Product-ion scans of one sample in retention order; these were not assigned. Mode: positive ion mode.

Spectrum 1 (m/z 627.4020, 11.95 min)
    133.0795/29
    135.1013/50
    189.0856/100
    226.8617/31
    293.1978/49
    300.2047/41
    312.3020/47
    339.0468/91
    344.2192/33
    346.2133/31
    367.1883/43
    368.1980/30
    388.2510/36
    425.1494/50
    435.1798/91
    497.0592/34
    516.2598/54
    564.0315/53
    571.5070/31
    582.4663/34
    588.3531/30
    590.4208/59

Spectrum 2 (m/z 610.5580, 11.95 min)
    255.2328/17
    283.2630/100
    284.2621/8
    284.2751/6
    311.2967/12

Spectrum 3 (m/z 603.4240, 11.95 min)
    117.0885/34
    123.1150/33
    134.1012/30
    145.1025/46
    175.1165/63
    243.1365/37
    293.1764/36
    296.8386/63
    309.1747/54
    311.2244/71
    323.1959/47
    335.2041/36
    357.9375/30
    371.8451/39
    372.2472/31
    389.2434/36
    391.2098/39
    492.3864/30
    516.3679/40
    522.2421/49
    523.3199/94
    523.9199/100

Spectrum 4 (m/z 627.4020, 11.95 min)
    105.1095/22
    164.0182/39
    177.1141/26
    273.1849/24
    292.2176/27
    337.2442/41
    367.1987/78
    397.3306/43
    445.2280/22
    460.2003/21
    470.3547/100
    473.3306/23
    489.3344/24
    493.2440/23
    506.1812/23
    527.2999/21
    529.3525/26
    565.0341/27
    586.3442/31
    591.4600/23
    610.4635/27
    616.0569/27

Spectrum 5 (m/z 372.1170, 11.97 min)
    121.0665/3
    149.0954/10
    149.1032/3
    150.1010/3
    167.9897/4
    226.2162/3
    247.1653/2
    260.0206/32
    261.0304/2
    274.1822/2
    316.0840/100
    317.0849/13
    317.1036/2
    330.9710/2

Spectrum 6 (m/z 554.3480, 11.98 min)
    85.1064/29
    89.0604/100
    111.1132/22
    133.0870/54
    161.1030/31
    162.0177/27
    209.0969/35
    210.1629/77
    213.0498/31
    228.1332/26
    254.1539/41
    263.0912/21
    282.2802/24
    284.1262/25
    317.1677/21
    355.2820/32
    356.0505/21
    367.1924/31
    423.2827/29
    432.1562/25
    483.3192/22
    495.3648/21

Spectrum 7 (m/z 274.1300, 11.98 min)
    107.0538/12
    108.0837/12
    118.0670/11
    123.0805/13
    134.1028/12
    149.0960/11
    149.1367/18
    174.0902/28
    177.0921/16
    187.0891/14
    190.1310/24
    192.1460/20
    203.1796/14
    230.2471/38
    244.1145/25
    247.1324/25
    256.2596/14
    257.1586/12
    258.1351/13
    259.1342/100
    259.1548/36
    260.1401/13

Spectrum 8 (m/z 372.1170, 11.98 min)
    57.0686/2
    105.0785/3
    109.0729/4
    117.0726/2
    121.0616/4
    121.0704/17
    149.0956/5
    149.1029/5
    166.9884/4
    167.9917/5
    168.0027/3
    260.0213/46
    261.0258/6
    316.0831/100
    317.0876/16
    329.1263/2

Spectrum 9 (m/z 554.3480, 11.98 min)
    89.0651/35
    111.1294/59
    133.0850/61
    133.0912/100
    141.1690/57
    150.0905/42
    221.0415/34
    284.2987/35
    343.3382/58
    355.0677/56
    361.2519/44
    367.1732/37
    411.3828/37
    425.1573/54
    427.3296/53
    433.2415/38
    449.2278/37
    470.2364/63
    472.9750/37
    512.4459/34
    514.3742/35
    536.3336/67

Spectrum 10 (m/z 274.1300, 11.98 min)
    71.0897/11
    83.0474/8
    97.1040/18
    102.0914/9
    105.0728/8
    109.1054/10
    111.0440/7
    120.0824/8
    123.0809/10
    138.8849/9
    157.1012/24
    168.1098/7
    197.1363/11
    230.2485/8
    247.1258/7
    257.0675/12
    258.1271/11
    259.1008/12
    259.1368/100
    260.1393/8

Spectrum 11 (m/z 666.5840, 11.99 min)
    179.1499/10
    283.2552/39
    283.2669/100
    284.2682/33
    295.2679/7
    309.2753/73
    309.2978/10
    310.2850/23
    320.3183/6
    324.1611/7
    366.2516/7
    379.0504/9
    383.1721/10
    428.9918/7
    474.0635/7
    536.3624/9
    538.2154/8
    569.3420/7
    575.4127/9
    591.3857/8
    641.3571/10
    650.4100/11

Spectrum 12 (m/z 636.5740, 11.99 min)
    112.1172/5
    168.1424/3
    219.1685/4
    233.1602/3
    241.1251/3
    283.2640/100
    284.2586/8
    284.2699/14
    306.1397/3
    308.1915/3
    309.2786/81
    310.2759/4
    310.2889/9
    367.1855/5
    367.2943/7
    370.0700/4
    373.2308/4
    408.7869/3
    466.3339/8
    511.2451/3
    566.9933/3
    591.3115/3

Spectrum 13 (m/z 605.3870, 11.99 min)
    100.1155/4
    123.0794/4
    163.1081/5
    178.0081/6
    222.1681/4
    231.8698/5
    279.1744/6
    290.1530/4
    300.2821/5
    348.2909/4
    363.9468/4
    380.2612/12
    456.3069/5
    464.1931/12
    489.3316/5
    499.8147/9
    501.7367/9
    513.1748/5
    521.2154/5
    560.1755/5
    587.3794/5
    605.3887/100

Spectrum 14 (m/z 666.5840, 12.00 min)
    115.0805/25
    164.0160/9
    228.1381/11
    281.2511/9
    283.2587/92
    283.2685/51
    284.2667/59
    293.2076/13
    309.2778/100
    311.2990/31
    364.3056/12
    389.2493/14
    431.2839/9
    459.2577/15
    480.3171/11
    484.1519/9
    502.4492/14
    597.4893/13
    618.3992/10
    627.2767/20
    648.3496/10
    649.4244/10

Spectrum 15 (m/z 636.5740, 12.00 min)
    140.0989/3
    276.9926/2
    281.2586/8
    283.2649/100
    284.2708/12
    290.8752/3
    292.9448/5
    309.2798/77
    310.2875/5
    311.2948/7
    371.2604/3
    413.2445/2
    421.3569/2
    439.6839/7
    463.3291/3
    468.1366/3
    473.2052/3
    581.2517/4
    591.2028/2
    601.4798/6
    618.4479/4
    620.3358/5

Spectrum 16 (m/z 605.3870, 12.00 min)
    93.0719/25
    122.0974/24
    123.0871/22
    150.9790/28
    151.1136/29
    153.0949/24
    203.0661/33
    358.2476/40
    362.3081/23
    368.1928/45
    419.2897/35
    427.1541/26
    449.2173/23
    466.0285/28
    467.3331/36
    529.3013/36
    536.4512/55
    559.3750/100
    565.3206/22
    577.9825/27
    587.6242/22
    589.2416/26

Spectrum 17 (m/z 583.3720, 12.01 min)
    133.0841/55
    163.1483/36
    179.0992/33
    192.0832/28
    255.2380/34
    352.0979/33
    355.1248/31
    371.2276/39
    384.1802/29
    414.3254/42
    418.9964/29
    425.2079/32
    428.1992/32
    439.2826/29
    460.1653/100
    461.1789/36
    468.3224/60
    468.3467/53
    482.3080/81
    540.3691/63
    541.3450/33
    565.3948/38

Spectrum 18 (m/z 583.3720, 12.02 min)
    131.0906/67
    133.0818/27
    147.1211/36
    152.1541/41
    169.0408/27
    227.1363/26
    247.1602/39
    255.2348/29
    256.1320/32
    297.1010/35
    305.1841/32
    341.2530/27
    350.2693/38
    358.2490/36
    449.2032/61
    460.1850/100
    466.2299/38
    467.3119/30
    468.3442/47
    485.1201/27
    520.2452/70
    548.3408/34

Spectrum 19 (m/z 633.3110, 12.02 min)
    110.0731/35
    177.0996/39
    229.1595/39
    255.8835/93
    278.1275/58
    279.2276/49
    281.1742/68
    283.1802/60
    289.1171/37
    326.1468/46
    439.2419/51
    478.2623/37
    530.2057/61
    536.3519/37
    551.3842/100
    559.2670/58
    570.0073/37
    579.4984/47
    603.3956/53
    613.3641/44
    616.4048/37
    616.4329/49

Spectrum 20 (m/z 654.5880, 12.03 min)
    185.0862/7
    187.1010/9
    269.2495/68
    283.2532/29
    283.2694/100
    284.2659/38
    289.1320/8
    297.2738/29
    297.2837/89
    311.2959/47
    344.1342/11
    344.3252/11
    358.2388/9
    363.1713/16
    367.1950/15
    385.8943/7
    386.2302/9
    387.1850/8
    550.2816/7
    571.9690/11
    614.2994/9
    616.0374/7

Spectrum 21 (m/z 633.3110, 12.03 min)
    175.1121/8
    235.1303/9
    256.1797/8
    289.2728/12
    313.2104/12
    345.9403/11
    350.2295/9
    397.1125/24
    402.7577/9
    423.3705/10
    469.2486/10
    474.3118/8
    485.2776/12
    490.7867/9
    507.3424/8
    520.1797/9
    559.2832/12
    563.4999/8
    573.3800/32
    602.3385/10
    616.4033/8
    633.3040/100

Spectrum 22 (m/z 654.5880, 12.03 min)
    89.0628/8
    149.1017/9
    166.1339/9
    255.2236/11
    269.2410/27
    269.2524/24
    283.2627/100
    297.2796/94
    310.1799/11
    311.2961/20
    437.3244/21
    563.3923/19
    573.2082/10
    577.7841/12
    578.3271/7
    587.4418/9
    610.3526/8
    614.3903/14
    615.2521/9
    627.3853/8
    636.4167/12
    654.5869/49

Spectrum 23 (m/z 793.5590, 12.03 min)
    138.0292/3
    142.1591/2
    208.1466/4
    241.1499/2
    399.4715/4
    419.2422/2
    439.3134/2
    441.2423/3
    443.1708/3
    462.8037/5
    468.3454/3
    480.4860/2
    500.2599/2
    503.2365/2
    522.5186/2
    567.3523/2
    605.3157/3
    619.1639/3
    755.4203/2
    757.2821/2
    776.8929/2
    793.5608/100

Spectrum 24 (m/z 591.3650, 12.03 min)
    166.0928/36
    175.1376/43
    189.0370/34
    203.1531/52
    224.1685/40
    227.1371/34
    243.1802/60
    266.1616/34
    274.1982/43
    337.2468/41
    354.2249/45
    364.3113/81
    435.3243/40
    447.1989/38
    448.2125/69
    460.0219/100
    464.2872/55
    507.3195/41
    551.3881/36
    573.3524/47
    574.3922/38
    575.4063/43

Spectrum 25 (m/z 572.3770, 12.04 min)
    81.0317/65
    123.0803/45
    123.1201/61
    206.1524/49
    266.9950/71
    275.1728/39
    304.9883/46
    317.1929/38
    376.2420/33
    389.2527/84
    441.2674/82
    455.2618/39
    458.3170/39
    477.1049/49
    489.2680/38
    506.3203/38
    509.2824/53
    535.4189/47
    545.2978/36
    554.2834/75
    555.3209/37
    559.3669/100

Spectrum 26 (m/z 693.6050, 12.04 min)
    59.0645/100
    97.0975/38
    119.0776/57
    161.1280/47
    195.1001/37
    262.1844/38
    287.8597/55
    309.1978/37
    309.2802/72
    310.2938/40
    333.2006/35
    354.1617/47
    414.2562/40
    415.3490/82
    435.2865/45
    479.3867/45
    540.1562/43
    561.3391/77
    573.9974/45
    596.4900/55
    663.9869/38
    675.6251/60

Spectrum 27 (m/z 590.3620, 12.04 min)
    100.1073/25
    113.9682/32
    147.1194/35
    158.0908/30
    175.1415/54
    193.1727/58
    246.1515/100
    253.0734/52
    281.1621/32
    334.2122/33
    376.2930/27
    421.2915/51
    451.3227/35
    471.2707/38
    513.2739/27
    516.2999/30
    519.8430/27
    572.0393/33
    573.3444/30
    573.3958/29
    581.0692/46
    581.3607/28

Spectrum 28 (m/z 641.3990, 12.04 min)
    104.0804/48
    137.0578/67
    151.1127/57
    179.1032/60
    215.0940/90
    248.2097/45
    283.2625/57
    322.2256/86
    349.2997/48
    364.1602/45
    396.1373/48
    408.1418/62
    408.2089/50
    451.2363/88
    458.3327/100
    473.3473/55
    543.2379/52
    547.3885/50
    560.9740/50
    573.8929/60
    591.0725/64
    603.4026/55

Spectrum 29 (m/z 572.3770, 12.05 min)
    107.0941/43
    117.0851/27
    117.0967/65
    133.0798/27
    236.1351/31
    248.2060/34
    265.1712/26
    279.1129/26
    284.1766/56
    286.1331/35
    302.1927/26
    319.1755/63
    387.2402/42
    442.3174/31
    448.1706/32
    470.2448/64
    474.0857/27
    498.4030/100
    502.2708/28
    517.8305/27
    555.3627/42
    556.4135/27

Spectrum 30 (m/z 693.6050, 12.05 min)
    60.0613/49
    117.0891/42
    232.0290/47
    251.1566/44
    310.2785/87
    310.2958/100
    349.2062/47
    375.2435/45
    395.2907/98
    457.7988/44
    459.7957/51
    465.1962/45
    536.2748/45
    552.5013/45
    562.8939/51
    584.0435/47
    595.4427/45
    611.0696/47
    633.4301/73
    651.3749/51
    661.7046/71
    683.0346/58

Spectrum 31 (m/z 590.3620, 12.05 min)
    139.0782/21
    175.1125/14
    189.0461/12
    250.2178/11
    254.1339/10
    278.1328/11
    291.1868/24
    340.2538/18
    368.1362/11
    396.1352/11
    404.3436/10
    430.2652/30
    463.7699/11
    481.5464/27
    490.4356/11
    496.9680/24
    506.4776/11
    543.3114/11
    552.6595/12
    570.6054/14
    572.3096/17
    590.3664/100

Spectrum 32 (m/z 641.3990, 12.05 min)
    131.0663/22
    133.0837/22
    138.0976/20
    140.0784/23
    145.1046/19
    171.1320/21
    311.0457/26
    316.2247/21
    351.2785/36
    354.2113/42
    357.2202/30
    365.1663/32
    367.1833/20
    428.0087/21
    448.2187/100
    482.3708/20
    540.5314/23
    541.2083/27
    541.2722/20
    573.2637/20
    579.3918/31
    591.9403/19

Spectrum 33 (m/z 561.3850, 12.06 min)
    91.0571/100
    117.0877/52
    154.0867/40
    205.0367/57
    226.0597/55
    231.1393/50
    245.0932/100
    249.1595/45
    268.9710/40
    293.1652/60
    317.1940/67
    321.2354/37
    329.1813/47
    343.2149/63
    355.2365/55
    431.2804/73
    459.2903/37
    461.2599/48
    472.3055/40
    474.9271/37
    490.7857/57
    544.0143/38

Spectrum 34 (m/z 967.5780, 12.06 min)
    264.1909/3
    367.1572/3
    507.3372/4
    612.4100/3
    618.4113/2
    631.2730/3
    674.7448/3
    685.3763/7
    696.3910/2
    750.3779/3
    845.7972/2
    882.0517/4
    883.3337/2
    910.5471/3
    926.6500/2
    932.2077/2
    935.0901/3
    944.0795/3
    948.7358/4
    948.9911/5
    950.6416/7
    967.5738/100

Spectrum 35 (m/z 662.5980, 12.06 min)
    135.1204/16
    207.1399/13
    209.1174/16
    216.1056/15
    229.1850/15
    261.1794/13
    301.0734/15
    309.2664/25
    309.2794/100
    309.2958/18
    310.2835/38
    318.9604/17
    360.3231/16
    388.2588/13
    469.3450/15
    493.0298/13
    578.1517/15
    605.2785/34
    623.3368/16
    627.4196/15
    645.4784/42
    662.5892/93

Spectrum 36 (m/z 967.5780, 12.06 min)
    113.0646/10
    235.1698/7
    448.2177/7
    456.7839/7
    480.2454/9
    579.8910/9
    580.1944/9
    601.1766/8
    614.2175/8
    633.3848/8
    641.3050/10
    679.3958/12
    692.8875/7
    710.1357/8
    746.3756/10
    753.3714/21
    782.5071/7
    863.0679/7
    864.5199/18
    933.2841/8
    958.6724/12
    967.5925/100

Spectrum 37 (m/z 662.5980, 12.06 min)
    177.0330/36
    230.1269/27
    238.1173/24
    291.2007/22
    308.2733/33
    309.2748/100
    310.2885/43
    361.2153/33
    399.1327/21
    422.1780/37
    458.1384/38
    487.3296/22
    493.3603/62
    538.3586/42
    563.3939/24
    565.3787/22
    578.4454/42
    588.4204/34
    600.3260/45
    607.4031/71
    645.4675/58
    646.3475/70

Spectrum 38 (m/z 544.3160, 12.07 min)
    110.1025/38
    138.0617/37
    208.1614/19
    274.1769/19
    277.0727/19
    326.1500/21
    355.2974/21
    362.7262/20
    372.1649/19
    377.2367/20
    401.1484/22
    410.3020/20
    420.2509/100
    440.2437/32
    463.1899/80
    482.1956/21
    487.3751/21
    497.8690/32
    503.3672/19
    507.3763/40
    528.2745/19
    529.3874/21

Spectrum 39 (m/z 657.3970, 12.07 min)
    116.0725/3
    167.1453/3
    206.1353/8
    259.1628/4
    289.1909/4
    339.2484/4
    342.0774/3
    345.2267/5
    363.1892/4
    390.1628/4
    391.3477/3
    414.2407/5
    425.1485/3
    459.2021/3
    459.2769/5
    459.2895/5
    473.2976/5
    526.1903/3
    621.4498/4
    628.8889/5
    640.3887/3
    657.4061/100

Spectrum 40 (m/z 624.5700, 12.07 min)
    139.0816/33
    180.1465/13
    221.1177/17
    264.1208/18
    265.8454/19
    267.0638/17
    269.2471/59
    270.2644/13
    271.1285/13
    283.2629/90
    297.2774/100
    297.2862/36
    298.2811/21
    311.2937/16
    311.3078/15
    364.1997/29
    367.0739/38
    526.6172/24
    569.3461/15
    583.3795/16
    591.3746/19
    607.3331/13

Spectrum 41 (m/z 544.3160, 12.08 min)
    117.0938/14
    191.1122/24
    223.1830/17
    266.1425/12
    281.1818/14
    341.1403/16
    348.2973/20
    370.2155/28
    371.2544/13
    391.6925/13
    402.2247/13
    413.1048/13
    432.0815/16
    438.7985/21
    439.9922/13
    441.1965/12
    463.1758/12
    506.1467/13
    509.2538/13
    509.4146/13
    523.3427/16
    544.3239/100

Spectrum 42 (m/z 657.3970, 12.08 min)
    99.0466/100
    133.0902/83
    203.1714/91
    249.1729/91
    285.9557/69
    305.0948/69
    311.1845/74
    368.2001/63
    383.1576/57
    386.1881/66
    445.2766/57
    470.2526/69
    490.2472/66
    569.1463/69
    581.4034/71
    586.3835/63
    598.3660/63
    599.2518/60
    600.8965/91
    621.4034/60
    640.4698/61
    640.4869/84

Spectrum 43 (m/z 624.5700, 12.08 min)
    100.1171/6
    139.1122/9
    171.0964/6
    209.1248/6
    269.2491/57
    270.2562/13
    283.2665/100
    297.2716/41
    297.2858/43
    298.2864/17
    311.2918/22
    311.3027/11
    312.2046/6
    358.2156/7
    367.1880/13
    420.2054/7
    485.7448/9
    504.3339/7
    536.3571/8
    561.3411/6
    583.3990/7
    602.3614/7

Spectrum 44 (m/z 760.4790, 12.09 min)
    96.9285/2
    133.0844/1
    155.1024/1
    279.2485/1
    320.2867/1
    324.2429/1
    367.1788/1
    399.2529/1
    419.2519/1
    429.3735/4
    430.3738/1
    434.2126/1
    448.2047/2
    522.6267/1
    540.4704/4
    582.5051/1
    606.3403/2
    634.0611/1
    711.5536/1
    713.7593/1
    758.8813/1
    760.4869/100

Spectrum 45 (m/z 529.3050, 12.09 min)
    116.0821/6
    137.1011/4
    155.0724/5
    186.1373/6
    220.1836/5
    225.1527/8
    245.2225/6
    284.2728/11
    315.2268/4
    342.0727/5
    384.1635/5
    396.9700/18
    402.3356/5
    408.3165/10
    433.3969/5
    448.2136/100
    449.2285/11
    467.3119/5
    486.1913/5
    486.2103/6
    493.2763/5
    498.2927/5

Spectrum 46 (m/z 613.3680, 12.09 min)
    115.0784/100
    122.0721/49
    125.0276/69
    131.0713/49
    133.0804/41
    133.0869/53
    177.1154/51
    201.0631/47
    209.1236/90
    222.8857/43
    273.1508/43
    310.2415/57
    391.2287/53
    415.2618/51
    418.2448/47
    438.2883/73
    529.3201/63
    543.0427/55
    586.9082/43
    595.4054/92
    595.4813/53
    596.3701/47

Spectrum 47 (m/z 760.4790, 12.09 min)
    145.0833/1
    156.0391/1
    179.0990/1
    197.0952/1
    341.7334/1
    349.2569/1
    392.1939/1
    422.2544/1
    426.3115/1
    429.3801/2
    430.2929/1
    540.4564/3
    575.4898/1
    625.2713/1
    661.3505/3
    663.3994/1
    669.4473/3
    677.9520/1
    701.4107/1
    703.3339/1
    744.4188/1
    760.4879/100

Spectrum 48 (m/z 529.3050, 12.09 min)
    121.1029/23
    184.9771/8
    221.1460/8
    266.1833/8
    320.9782/11
    324.2531/13
    341.1419/10
    344.2963/9
    355.1400/9
    361.2101/10
    409.2697/9
    417.1768/9
    422.1135/16
    447.7936/9
    447.9539/12
    448.1979/24
    448.2143/100
    449.2203/9
    465.2552/8
    467.3643/9
    487.8130/8
    489.3035/10

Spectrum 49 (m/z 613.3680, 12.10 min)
    133.0856/47
    159.1216/62
    179.1193/43
    200.1573/60
    260.1334/43
    269.1282/40
    281.2043/55
    310.2445/43
    313.1910/51
    315.2177/45
    345.2747/53
    367.0867/43
    383.7474/43
    401.2136/42
    471.2346/42
    495.1976/62
    525.1675/57
    529.2022/43
    573.0015/45
    584.3891/47
    584.8782/100
    596.4756/96

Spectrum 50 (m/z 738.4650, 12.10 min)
    173.1358/1
    257.7943/1
    375.8524/1
    393.2239/1
    421.2394/1
    443.2569/1
    454.3460/1
    455.0207/1
    468.3120/1
    478.3766/1
    505.8698/1
    566.1334/1
    569.3417/1
    615.6431/1
    621.3617/1
    657.9427/1
    664.2592/1
    664.4420/1
    674.9858/1
    675.2640/1
    717.5211/1
    738.4737/100

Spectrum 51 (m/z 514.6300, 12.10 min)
    99.0775/24
    223.1709/20
    234.1547/29
    260.1264/18
    265.1517/26
    278.2010/20
    287.1316/20
    297.1880/18
    306.1274/25
    311.2772/31
    324.8934/18
    334.0090/18
    372.1514/22
    379.2076/18
    441.1607/18
    448.2298/25
    454.0634/18
    473.2955/18
    475.2862/18
    478.3595/100
    479.2144/18
    498.3977/27

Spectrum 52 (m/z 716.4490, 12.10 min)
    313.1620/1
    368.1934/1
    373.1613/1
    383.1697/1
    391.2168/1
    413.2149/1
    437.2281/1
    467.3399/1
    483.3094/1
    575.5215/1
    587.2338/1
    632.1882/1
    632.4640/1
    640.8136/1
    649.7692/1
    671.0950/1
    672.3891/1
    696.1562/1
    699.4877/1
    716.4578/100

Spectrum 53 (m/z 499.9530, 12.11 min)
    95.0857/56
    98.0974/44
    109.0654/58
    113.9647/44
    119.0821/100
    119.0916/53
    139.9105/64
    165.0905/49
    184.1141/73
    184.8972/73
    302.1918/53
    327.3221/47
    342.2057/80
    377.1441/47
    377.2104/47
    392.1561/53
    400.0179/49
    402.3286/58
    403.1964/56
    442.2533/73
    498.4338/76
    499.9563/47

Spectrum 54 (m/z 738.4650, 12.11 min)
    175.1287/1
    399.2223/1
    555.9906/1
    597.4949/1
    598.5074/1
    599.3591/1
    599.5037/1
    692.4141/1
    702.7222/1
    729.1266/3
    731.0853/1
    738.4747/100

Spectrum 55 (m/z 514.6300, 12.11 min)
    107.0897/62
    115.0824/56
    163.1424/38
    205.0471/33
    223.1624/68
    227.0786/48
    231.1775/45
    235.0492/38
    238.1578/33
    282.1957/34
    295.1868/33
    330.1639/77
    346.2913/47
    347.1707/88
    424.5190/59
    434.2872/100
    460.2948/32
    470.2308/56
    471.0821/34
    475.2997/38
    511.3414/37
    512.0826/60

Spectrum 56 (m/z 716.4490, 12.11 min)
    104.1105/1
    221.1412/1
    269.1933/1
    480.1402/1
    491.2910/1
    503.3266/1
    517.8288/1
    549.3001/1
    596.2082/1
    654.1343/1
    716.4592/100

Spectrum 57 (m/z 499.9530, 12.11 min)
    73.0696/57
    86.0950/57
    97.1038/38
    109.0981/38
    122.1091/43
    155.1025/62
    160.1159/38
    192.1004/42
    234.9247/53
    241.0515/40
    254.1885/45
    281.2900/40
    283.2358/45
    291.1540/49
    297.1845/49
    341.0665/58
    341.2962/45
    405.9272/51
    417.1424/81
    417.2127/77
    427.2414/55
    456.1447/100

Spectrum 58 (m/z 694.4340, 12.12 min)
    117.1042/32
    231.0996/37
    327.1687/45
    488.9717/30
    499.4999/35
    507.8083/37
    525.0009/38
    576.0068/30
    582.4250/30
    667.7802/100
    681.3734/36

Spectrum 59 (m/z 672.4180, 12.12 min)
    123.9394/39
    133.0873/61
    168.1824/47
    191.9971/37
    202.1234/37
    221.1391/40
    256.1796/55
    315.1607/40
    388.2206/39
    403.2415/42
    420.2598/37
    422.1572/35
    459.2798/40
    465.2756/40
    475.6871/81
    501.0503/81
    526.8535/53
    568.7430/100
    597.3434/53
    599.0265/39
    635.6204/74
    637.4442/39

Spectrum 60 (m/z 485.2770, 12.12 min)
    165.0456/82
    169.0520/37
    171.0174/99
    198.9948/20
    199.0582/20
    220.1289/21
    232.1451/22
    267.2723/26
    277.1429/21
    285.1849/20
    285.8457/30
    302.1565/28
    329.1644/43
    332.1534/37
    406.2110/26
    427.2086/27
    436.1783/36
    445.2700/31
    445.3845/34
    449.2944/100
    468.2359/22
    468.3471/26

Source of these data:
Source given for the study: cover crops
Preparation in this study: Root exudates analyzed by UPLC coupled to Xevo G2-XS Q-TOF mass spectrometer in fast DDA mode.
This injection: material: root exudate
Title: CoverCrop RootExudates LCMS/MS DDA
Keywords: cover crops
Accession: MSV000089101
